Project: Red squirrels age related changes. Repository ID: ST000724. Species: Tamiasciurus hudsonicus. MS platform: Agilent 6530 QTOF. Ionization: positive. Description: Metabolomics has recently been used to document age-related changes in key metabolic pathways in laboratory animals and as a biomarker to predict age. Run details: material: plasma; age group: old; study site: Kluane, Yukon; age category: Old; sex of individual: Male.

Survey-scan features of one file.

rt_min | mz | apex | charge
14.86 | 216.196 | 1.8e4 | 1
14.86 | 301.216 | 4.6e3 | 1
14.90 | 349.204 | 1.1e4 | 2
14.91 | 360.195 | 1.9e4 | 2
14.91 | 697.398 | 1.7e4 | 1
14.91 | 692.443 | 1.6e4 | 1
14.91 | 357.716 | 1.6e4 | 2
14.91 | 349.202 | 1.1e4 | 2
14.91 | 675.416 | 7.9e3 | 1
14.91 | 346.725 | 5.9e3 | 2
14.91 | 357.188 | 4.2e3 | -
14.91 | 338.213 | 3.8e3 | 2
14.91 | 355.238 | 3.8e3 | 2
14.97 | 143.960 | 6.4e3 | -
14.99 | 606.408 | 5.0e3 | 1
15.00 | 611.362 | 5.0e3 | 1
15.02 | 107.029 | 3.4e3 | -
15.04 | 301.216 | 4.4e3 | 1
15.04 | 221.117 | 3.5e3 | 1
15.06 | 535.253 | 3.4e3 | 1
15.11 | 199.134 | 1.8e4 | 1
15.11 | 217.143 | 3.8e3 | 1
15.14 | 233.152 | 2.1e4 | -
15.14 | 175.148 | 3.6e3 | -
15.15 | 193.159 | 5.3e3 | -
15.16 | 316.169 | 6.9e3 | -
15.16 | 547.333 | 1.2e4 | 1
15.16 | 177.055 | 6.1e3 | 1
15.16 | 313.161 | 3.4e3 | -
15.17 | 245.079 | 1.6e4 | 1
15.19 | 375.215 | 3.6e3 | 1
15.21 | 379.729 | 1.8e4 | 2
15.21 | 382.208 | 1.8e4 | 2
15.21 | 371.216 | 1.1e4 | 2
15.21 | 736.468 | 9.5e3 | 1
15.21 | 368.739 | 7.1e3 | 2
15.21 | 719.441 | 5.2e3 | 1
15.21 | 377.252 | 4.7e3 | 2
15.21 | 379.200 | 3.7e3 | -
15.21 | 741.424 | 1.0e4 | 1
15.21 | 360.226 | 5.1e3 | 2
15.21 | 347.185 | 4.3e3 | -
15.22 | 315.113 | 1.3e4 | -
15.22 | 248.186 | 9.7e3 | -
15.22 | 250.134 | 5.6e3 | 2
15.23 | 231.159 | 1.4e4 | 1
15.23 | 135.057 | 9.5e3 | -
15.23 | 331.085 | 4.3e3 | -
15.24 | 195.138 | 4.6e3 | -
15.30 | 377.243 | 3.2e3 | 1
15.31 | 293.175 | 4.1e3 | 1
15.33 | 655.388 | 4.0e3 | 1
15.33 | 650.434 | 3.3e3 | 1
15.34 | 369.155 | 7.9e3 | 1
15.35 | 362.254 | 8.4e3 | 1
15.39 | 143.963 | 7.1e3 | -
15.45 | 180.136 | 1.8e4 | 1
15.46 | 255.157 | 9.0e3 | 1
15.46 | 223.132 | 4.5e3 | -
15.48 | 393.230 | 1.0e4 | 2
15.48 | 390.752 | 6.5e3 | 2
15.48 | 780.495 | 4.7e3 | 1
15.48 | 399.265 | 3.9e3 | 2
15.49 | 648.417 | 2.0e4 | 1
15.49 | 401.743 | 1.8e4 | 2
15.49 | 404.221 | 1.5e4 | 2
15.49 | 338.182 | 1.1e4 | 2
15.49 | 591.360 | 1.0e4 | 1
15.49 | 335.702 | 6.4e3 | 2
15.49 | 328.249 | 6.1e3 | 1
15.49 | 382.238 | 6.0e3 | 2
15.49 | 785.452 | 4.4e3 | 1
15.51 | 477.217 | 3.4e3 | -
15.56 | 207.136 | 7.4e3 | 1
15.58 | 233.152 | 8.7e3 | 1
15.58 | 193.158 | 4.1e3 | -
15.60 | 387.215 | 5.2e3 | 1
15.62 | 347.222 | 3.2e3 | 1
15.63 | 361.203 | 3.6e3 | 2
15.64 | 328.249 | 4.9e3 | -
15.66 | 225.148 | 3.5e3 | 1
15.71 | 265.176 | 5.1e3 | 1
15.71 | 211.135 | 4.2e3 | -
15.72 | 251.126 | 1.9e4 | 1
15.72 | 211.133 | 4.9e3 | -
15.74 | 426.233 | 1.3e4 | 2
15.74 | 415.243 | 8.2e3 | 2
15.75 | 423.756 | 1.3e4 | 2
15.75 | 412.765 | 5.5e3 | 2
15.75 | 404.251 | 5.3e3 | 2
15.75 | 421.278 | 3.6e3 | 2
15.77 | 360.195 | 1.4e4 | 2
15.77 | 437.219 | 8.2e3 | -
15.77 | 477.212 | 8.0e3 | 1
15.78 | 697.398 | 1.6e4 | 1
15.78 | 692.444 | 1.4e4 | 1
15.78 | 357.716 | 1.0e4 | 2
15.78 | 387.213 | 7.7e3 | 1
15.78 | 635.386 | 7.1e3 | 1
15.78 | 318.197 | 5.0e3 | 2
15.79 | 329.195 | 4.4e3 | 2
15.79 | 357.189 | 3.5e3 | -
15.81 | 315.138 | 5.0e3 | -
15.85 | 235.166 | 1.4e4 | 1
15.92 | 359.199 | 8.1e3 | 1
15.93 | 274.183 | 8.9e3 | -
15.93 | 143.960 | 6.7e3 | -
15.94 | 255.160 | 1.9e4 | 1
15.94 | 274.185 | 9.3e3 | -
15.94 | 272.186 | 7.6e3 | 1
15.94 | 355.260 | 5.3e3 | 1
15.96 | 477.214 | 7.5e3 | 1
15.97 | 426.265 | 4.2e3 | 2
15.98 | 448.247 | 9.0e3 | 2
15.98 | 434.779 | 4.0e3 | 2
15.99 | 445.768 | 9.5e3 | 2
16.02 | 479.262 | 3.2e3 | 1
16.05 | 379.729 | 1.3e4 | 2
16.05 | 340.210 | 6.7e3 | 2
16.05 | 351.205 | 4.6e3 | 2
16.06 | 382.208 | 1.5e4 | 2
16.06 | 741.425 | 9.4e3 | 1
16.06 | 736.469 | 8.1e3 | 1
16.06 | 679.412 | 4.3e3 | 1
16.06 | 271.087 | 4.5e3 | -
16.06 | 209.117 | 3.6e3 | -
16.06 | 377.249 | 3.5e3 | 2
16.07 | 223.133 | 7.6e3 | -
16.07 | 245.116 | 5.2e3 | 1
16.09 | 493.210 | 4.7e3 | 1
16.10 | 295.190 | 6.8e3 | -
16.11 | 255.164 | 6.0e3 | 1
16.11 | 277.143 | 1.2e4 | 1
16.11 | 255.162 | 6.1e3 | 1
16.14 | 237.148 | 9.1e3 | 1
16.14 | 197.153 | 3.3e3 | -
16.20 | 281.173 | 8.8e3 | -
16.21 | 467.781 | 6.2e3 | 2
16.21 | 470.261 | 5.6e3 | 2
16.21 | 459.266 | 4.4e3 | 2
16.21 | 463.270 | 3.4e3 | -
16.21 | 451.197 | 3.7e3 | 1
16.21 | 535.253 | 3.6e3 | 1
16.24 | 235.167 | 5.9e3 | 1
16.28 | 172.977 | 1.3e4 | -
16.28 | 348.275 | 7.5e3 | 1
16.30 | 404.221 | 1.3e4 | 2
16.30 | 401.742 | 1.2e4 | 2
16.30 | 399.265 | 3.4e3 | 2
16.31 | 362.224 | 7.0e3 | 2
16.31 | 785.450 | 5.2e3 | 1
16.31 | 780.495 | 4.2e3 | 1
16.32 | 373.216 | 4.1e3 | 2
16.36 | 183.081 | 3.4e3 | -
16.37 | 421.275 | 9.4e3 | 1
16.37 | 515.298 | 9.4e3 | 1
16.37 | 403.264 | 3.9e3 | -
16.40 | 573.232 | 7.3e3 | 1
16.40 | 551.249 | 5.6e3 | 1
16.41 | 777.694 | 8.8e3 | 1
16.41 | 143.960 | 7.1e3 | -
16.41 | 489.796 | 4.4e3 | 2
16.41 | 492.273 | 4.2e3 | 2
16.41 | 375.218 | 3.5e3 | 1
16.42 | 287.069 | 7.8e3 | -
16.42 | 116.052 | 3.5e3 | -
16.47 | 357.205 | 5.1e3 | 1
16.48 | 317.210 | 4.0e3 | -
16.52 | 511.164 | 4.6e3 | -
16.52 | 457.244 | 1.7e4 | 1
16.52 | 248.100 | 9.3e3 | 2
16.52 | 137.060 | 3.4e3 | -
16.52 | 510.157 | 3.3e3 | -
16.53 | 423.756 | 9.7e3 | 2
16.53 | 395.228 | 3.4e3 | 2
16.54 | 426.234 | 1.1e4 | 2
16.58 | 299.164 | 1.8e4 | 1
16.58 | 330.264 | 4.3e3 | -
16.58 | 193.122 | 3.4e3 | -
16.63 | 404.208 | 6.9e3 | -
16.64 | 409.163 | 2.1e4 | 1
16.64 | 387.182 | 1.3e4 | 1
16.66 | 290.211 | 4.1e3 | -
16.67 | 142.966 | 5.0e3 | -
16.68 | 223.167 | 8.7e3 | -
16.70 | 301.213 | 5.7e3 | -
16.72 | 323.184 | 1.4e4 | 1
16.72 | 184.989 | 6.2e3 | -
16.73 | 195.138 | 1.5e4 | 1
16.73 | 227.165 | 1.0e4 | 1
16.73 | 253.142 | 7.6e3 | 1
16.73 | 448.248 | 7.5e3 | 2
16.73 | 213.149 | 6.0e3 | 1
16.74 | 448.245 | 7.2e3 | 2
16.74 | 235.132 | 7.1e3 | -
16.75 | 445.768 | 7.5e3 | 2
16.75 | 406.250 | 5.4e3 | 2
16.76 | 240.068 | 4.2e3 | -
16.77 | 263.128 | 2.0e4 | 1
16.77 | 271.089 | 5.1e3 | 1
